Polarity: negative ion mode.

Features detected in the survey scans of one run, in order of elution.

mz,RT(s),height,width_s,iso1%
272.792,938,2.4e1,6,-
208.826,939,2.0e1,5,-
263.164,939,1.4e1,7,-
142.936,939,1.3e1,6,-
791.484,939,2.4e1,5,-
197.859,939,2.3e1,4,-
341.724,939,1.1e1,5,-
683.496,940,1.5e1,5,-
210.824,940,1.4e1,4,-
485.286,941,2.9e1,5,-
201.861,941,2.9e1,5,-
374.712,941,2.7e1,4,-
293.179,941,3.4e1,9,-
300.765,941,1.0e1,4,-
160.915,941,6.1e0,4,-
234.815,942,2.8e1,4,-
925.227,943,2.3e1,4,-
274.787,943,3.5e1,4,-
308.748,944,1.8e1,8,-
213.871,944,1.3e1,4,-
451.316,944,1.5e1,6,-
390.704,944,1.1e1,6,-
135.897,944,7.1e0,5,-
214.859,945,1.4e1,3,-
407.268,945,1.3e1,7,-
267.786,946,1.4e1,7,-
217.855,946,1.9e1,6,-
283.781,946,1.7e1,5,-
202.861,947,1.4e1,8,-
465.299,947,1.2e1,6,-
102.934,947,1.8e1,12,-
126.929,947,7.8e0,9,-
367.712,948,1.0e1,5,-
255.231,948,1.7e1,7,-
713.186,949,2.5e1,5,-
174.867,949,2.1e1,6,-
837.464,949,1.8e1,5,-
451.328,950,2.2e1,3,-
197.859,950,2.1e1,4,-
714.169,950,1.5e1,6,-
692.545,950,8.1e0,4,-
392.688,950,7.8e0,4,-
184.861,950,3.6e1,8,-
234.820,950,3.3e1,4,-
169.873,950,1.3e1,10,-
274.786,951,3.3e1,6,-
925.216,951,2.3e1,6,-
198.870,951,1.5e1,8,-
210.819,951,1.2e1,6,-
372.717,951,1.1e1,5,-
118.926,951,2.6e1,11,-
293.178,952,2.8e1,8,-
310.745,952,1.2e1,4,-
397.223,952,9.0e0,4,-
102.948,952,1.1e1,3,-
645.533,952,1.0e1,3,-
214.859,953,1.1e1,4,-
290.784,953,9.1e0,4,-
341.721,953,8.1e0,4,-
308.748,953,2.5e1,5,-
926.230,953,1.8e1,3,-
316.779,954,1.8e1,3,-
699.506,954,1.6e1,5,-
387.705,954,9.1e0,5,-
702.481,954,1.1e1,4,-
297.783,954,1.1e1,2,-
667.516,955,1.2e1,7,-
272.793,955,2.2e1,6,-
692.529,955,1.1e1,6,-
568.966,955,8.1e0,5,-
235.825,956,1.3e1,5,-
505.199,956,9.1e0,6,-
283.787,956,2.1e1,9,-
236.820,956,1.7e1,7,-
125.931,957,3.4e1,5,-
681.515,957,1.3e1,5,-
190.852,957,8.6e0,8,-
453.339,957,3.4e1,4,-
713.180,957,2.6e1,11,-
293.176,958,3.5e1,7,-
145.922,958,1.4e1,3,-
222.839,958,1.3e1,4,-
118.899,958,1.2e1,8,-
299.781,958,2.1e1,4,-
627.428,959,1.9e1,6,-
709.551,959,1.8e1,4,-
451.326,959,1.7e1,5,-
308.749,959,2.3e1,9,-
174.865,959,1.4e1,5,-
208.828,959,1.4e1,4,-
465.326,960,2.3e1,7,-
136.890,960,3.1e1,8,-
217.850,960,1.2e1,4,-
197.852,961,1.8e1,5,-
383.701,961,1.4e1,6,-
135.895,961,1.4e1,6,-
376.720,961,1.3e1,4,-
926.213,961,1.1e1,4,-
325.186,962,3.4e1,3,-
220.822,962,1.2e1,3,-
